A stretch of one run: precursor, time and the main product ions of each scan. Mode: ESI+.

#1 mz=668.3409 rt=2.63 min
mz,intensity
668.3438,999
637.3046,848
581.2428,538
525.1827,139
651.2883,86
608.3290,46
660.2962,37
337.0202,34
651.3440,34
659.2744,27

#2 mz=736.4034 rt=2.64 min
mz,intensity
736.4059,999
100.1134,135
676.2310,49
600.8031,46
714.2450,45
714.2695,39
676.3797,22
83.0868,14
488.1075,14
677.2792,11
706.2822,6
676.2824,5

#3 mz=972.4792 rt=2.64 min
mz,intensity
637.3030,999
654.3302,321
972.4791,240
581.2420,167
638.3115,49

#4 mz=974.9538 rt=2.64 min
mz,intensity
637.3041,999
974.9603,739
659.2864,624
654.3283,185
638.3051,168
581.2427,157
639.3157,109
640.3126,64
966.4475,37
582.2396,33
655.3329,33

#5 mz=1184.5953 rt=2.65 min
mz,intensity
531.2740,999
1184.5931,408
548.3002,106
637.3068,77
397.2012,54
119.0861,30

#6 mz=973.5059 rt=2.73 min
mz,intensity
637.3033,999
638.3074,798
654.3308,238
639.3098,230
655.3352,208
581.2413,153
582.2462,100
656.3367,59

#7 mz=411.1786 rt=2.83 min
mz,intensity
411.1764,999
133.0649,689
272.8869,433
135.0835,73
59.0624,48

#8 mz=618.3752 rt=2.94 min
mz,intensity
618.3777,999
88.1127,549
531.2735,54
338.2367,24
337.2351,23

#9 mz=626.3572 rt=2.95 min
mz,intensity
626.3610,999
88.1126,199
433.3787,91
609.3943,85
432.3934,24
165.0903,23
431.3820,21
167.0710,13
566.3652,13
166.0955,12
591.4746,11
609.2880,9
609.4727,8

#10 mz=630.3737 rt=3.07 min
mz,intensity
630.3748,999
531.2724,481
100.1112,160
119.0845,103
263.1282,66
439.2920,29
613.4468,26
570.3922,25
535.0229,24
133.0609,22
524.2023,16
464.1691,15

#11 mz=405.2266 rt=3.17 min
mz,intensity
405.2282,999
323.2270,363
341.2333,101
345.2220,82
364.2540,52
363.2184,52
147.0698,33
228.2044,31
95.0917,27
327.2841,25
279.2294,11

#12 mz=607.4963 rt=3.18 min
mz,intensity
323.2261,999
607.4971,755
341.2312,272
219.1765,33

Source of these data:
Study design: Lipidomics of retinal exudates in Coats disease, comparing subretinal fluid and cyst/blood-derived material with plasma from patients and a control. Pooled plasma, lipid standards and experiment pools serve as quality and reference samples.
Method: positive mode
Run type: pooled QC
Project: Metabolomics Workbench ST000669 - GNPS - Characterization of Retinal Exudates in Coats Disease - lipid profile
